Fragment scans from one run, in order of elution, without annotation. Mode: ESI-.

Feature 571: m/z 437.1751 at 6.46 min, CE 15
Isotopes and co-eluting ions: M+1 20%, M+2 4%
x: 113.0241 | y: 14; x: 176.9807 | y: 7; x: 185.0257 | y: 7; x: 192.0065 | y: 16; x: 207.0291 | y: 38; x: 217.1577 | y: 11; x: 261.1483 | y: 52; x: 263.1254 | y: 16;
x: 269.0057 | y: 33; x: 269.0114 | y: 24; x: 271.0168 | y: 7; x: 284.0253 | y: 8; x: 285.0315 | y: 9; x: 299.0195 | y: 8; x: 312.0245 | y: 29; x: 313.0287 | y: 9;
x: 323.0536 | y: 7; x: 327.0472 | y: 100; x: 328.0530 | y: 14; x: 342.0688 | y: 26; x: 343.1734 | y: 9; x: 357.0937 | y: 85; x: 357.1335 | y: 16; x: 358.0998 | y: 10;
x: 359.0968 | y: 7; x: 369.2240 | y: 10; x: 376.2073 | y: 8; x: 437.1725 | y: 29

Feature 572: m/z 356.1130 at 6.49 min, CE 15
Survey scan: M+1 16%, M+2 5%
x: 61.0200 | y: 6; x: 117.0391 | y: 8; x: 121.0845 | y: 5; x: 122.0367 | y: 6; x: 135.0107 | y: 5; x: 135.0426 | y: 6; x: 144.0589 | y: 5; x: 145.0343 | y: 5;
x: 159.0456 | y: 9; x: 160.0475 | y: 5; x: 163.0776 | y: 12; x: 165.0930 | y: 8; x: 188.0685 | y: 6; x: 198.0562 | y: 6; x: 216.0658 | y: 5; x: 241.0159 | y: 7;
x: 269.0090 | y: 6; x: 273.1327 | y: 14; x: 276.1578 | y: 100; x: 277.1556 | y: 10; x: 277.1634 | y: 9; x: 284.0319 | y: 8; x: 288.0859 | y: 10; x: 289.0886 | y: 9;
x: 312.0245 | y: 12; x: 327.0491 | y: 20; x: 328.9428 | y: 7; x: 356.1117 | y: 12

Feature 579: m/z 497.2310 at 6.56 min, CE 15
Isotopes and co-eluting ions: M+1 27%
x: 85.0290 | y: 100; x: 113.0245 | y: 91; x: 133.0163 | y: 24; x: 153.9348 | y: 51; x: 181.1224 | y: 24; x: 206.1661 | y: 32; x: 214.1466 | y: 21; x: 217.0380 | y: 21;
x: 281.1115 | y: 24; x: 299.1467 | y: 38; x: 313.0632 | y: 24; x: 320.1312 | y: 25; x: 321.1606 | y: 24; x: 321.2036 | y: 33; x: 322.1328 | y: 23; x: 323.2584 | y: 21;
x: 325.9739 | y: 23; x: 341.2494 | y: 26; x: 400.2809 | y: 25; x: 413.2096 | y: 28; x: 430.2130 | y: 30; x: 452.2371 | y: 24; x: 452.3097 | y: 24; x: 462.2785 | y: 21;
x: 464.1171 | y: 28; x: 464.2457 | y: 31; x: 476.8822 | y: 38; x: 497.2300 | y: 55

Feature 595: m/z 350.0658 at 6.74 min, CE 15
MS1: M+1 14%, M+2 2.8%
x: 86.9426 | y: 7; x: 113.0247 | y: 3; x: 122.0364 | y: 4; x: 135.0461 | y: 23; x: 145.0293 | y: 3; x: 146.0394 | y: 6; x: 149.0576 | y: 3; x: 159.0428 | y: 7;
x: 159.0475 | y: 4; x: 163.1170 | y: 3; x: 164.0378 | y: 2; x: 164.0488 | y: 4; x: 187.0389 | y: 5; x: 191.0709 | y: 16; x: 191.9185 | y: 2; x: 200.0714 | y: 2;
x: 203.1425 | y: 2; x: 230.1192 | y: 3; x: 242.9706 | y: 3; x: 243.1050 | y: 2; x: 270.1118 | y: 30; x: 271.1165 | y: 8; x: 272.1279 | y: 46; x: 274.1422 | y: 100;
x: 277.1775 | y: 2; x: 285.0303 | y: 3; x: 306.0705 | y: 2; x: 350.0643 | y: 3

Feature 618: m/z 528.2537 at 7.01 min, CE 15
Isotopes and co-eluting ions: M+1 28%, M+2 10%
x: 96.9598 | y: 3; x: 311.1595 | y: 13; x: 330.2419 | y: 2; x: 355.1477 | y: 39; x: 369.1692 | y: 3; x: 386.2986 | y: 4; x: 391.1924 | y: 3; x: 448.2995 | y: 100;
x: 449.3026 | y: 32; x: 450.3056 | y: 5; x: 528.2542 | y: 99

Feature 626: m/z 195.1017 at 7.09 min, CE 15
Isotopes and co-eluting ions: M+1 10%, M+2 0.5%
x: 111.0092 | y: 19; x: 116.9298 | y: 35; x: 159.8925 | y: 100; x: 177.0928 | y: 50; x: 177.8939 | y: 76

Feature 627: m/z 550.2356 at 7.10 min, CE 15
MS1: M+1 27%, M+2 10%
x: 85.0307 | y: 6; x: 96.9613 | y: 3; x: 113.0238 | y: 6; x: 116.9298 | y: 3; x: 162.0234 | y: 7; x: 163.0236 | y: 3; x: 227.2726 | y: 3; x: 245.1122 | y: 3;
x: 263.1280 | y: 3; x: 288.2005 | y: 3; x: 332.1956 | y: 3; x: 341.2656 | y: 3; x: 375.2495 | y: 5; x: 376.2804 | y: 3; x: 379.6996 | y: 3; x: 413.2114 | y: 6;
x: 415.2202 | y: 3; x: 454.2274 | y: 3; x: 465.2405 | y: 39; x: 466.2398 | y: 7; x: 466.2497 | y: 19; x: 467.2490 | y: 8; x: 468.3273 | y: 4; x: 476.5650 | y: 4;
x: 485.2296 | y: 3; x: 508.2032 | y: 6; x: 521.2944 | y: 3; x: 550.2368 | y: 100

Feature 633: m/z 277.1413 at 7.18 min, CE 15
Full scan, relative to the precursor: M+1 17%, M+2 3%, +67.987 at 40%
x: 96.9582 | y: 35; x: 99.9271 | y: 52; x: 127.1442 | y: 33; x: 128.0098 | y: 43; x: 138.9245 | y: 33; x: 191.1251 | y: 83; x: 191.9716 | y: 72; x: 197.0978 | y: 91;
x: 204.8039 | y: 41; x: 211.1718 | y: 41; x: 214.9147 | y: 63; x: 217.1531 | y: 33; x: 218.1512 | y: 41; x: 234.1568 | y: 100; x: 237.1616 | y: 33; x: 247.0748 | y: 57

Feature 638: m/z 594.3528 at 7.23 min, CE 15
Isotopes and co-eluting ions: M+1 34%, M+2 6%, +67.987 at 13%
x: 116.9298 | y: 20; x: 165.9788 | y: 13; x: 166.9094 | y: 13; x: 193.0354 | y: 30; x: 266.0398 | y: 13; x: 275.1604 | y: 14; x: 335.0705 | y: 24; x: 346.7804 | y: 27;
x: 355.2634 | y: 19; x: 359.1255 | y: 14; x: 408.1834 | y: 19; x: 418.2540 | y: 14; x: 420.2690 | y: 13; x: 436.9037 | y: 21; x: 458.2285 | y: 14; x: 459.2873 | y: 15;
x: 478.2604 | y: 14; x: 484.0959 | y: 13; x: 484.3051 | y: 17; x: 487.0753 | y: 17; x: 496.7336 | y: 20; x: 500.1801 | y: 15; x: 504.2113 | y: 36; x: 505.2230 | y: 13;
x: 523.0728 | y: 14; x: 525.1421 | y: 18; x: 582.4047 | y: 17; x: 594.3519 | y: 100

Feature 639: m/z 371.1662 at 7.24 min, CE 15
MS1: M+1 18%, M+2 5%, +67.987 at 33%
x: 81.9543 | y: 1; x: 96.9603 | y: 36; x: 97.9566 | y: 1; x: 97.9602 | y: 2; x: 98.9561 | y: 15; x: 98.9654 | y: 2; x: 100.0344 | y: 1; x: 116.9493 | y: 2;
x: 150.9103 | y: 1; x: 191.0752 | y: 2; x: 215.1455 | y: 1; x: 229.9879 | y: 1; x: 234.0547 | y: 1; x: 235.0901 | y: 1; x: 235.7375 | y: 1; x: 238.2043 | y: 2;
x: 249.0056 | y: 2; x: 258.9202 | y: 1; x: 260.1030 | y: 2; x: 288.2032 | y: 1; x: 294.7952 | y: 1; x: 304.1550 | y: 1; x: 308.2322 | y: 2; x: 325.1961 | y: 1;
x: 331.7422 | y: 1; x: 354.1223 | y: 1; x: 367.0179 | y: 1; x: 371.1664 | y: 100

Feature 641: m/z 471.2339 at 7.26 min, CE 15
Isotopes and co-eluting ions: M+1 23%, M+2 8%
x: 96.9601 | y: 6; x: 471.2342 | y: 100

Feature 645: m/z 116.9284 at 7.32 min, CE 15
x: 84.0643 | y: 6; x: 99.9257 | y: 100; x: 100.9267 | y: 9; x: 116.9280 | y: 33; x: 116.9320 | y: 15

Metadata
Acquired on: Waters SYNAPT G2-S
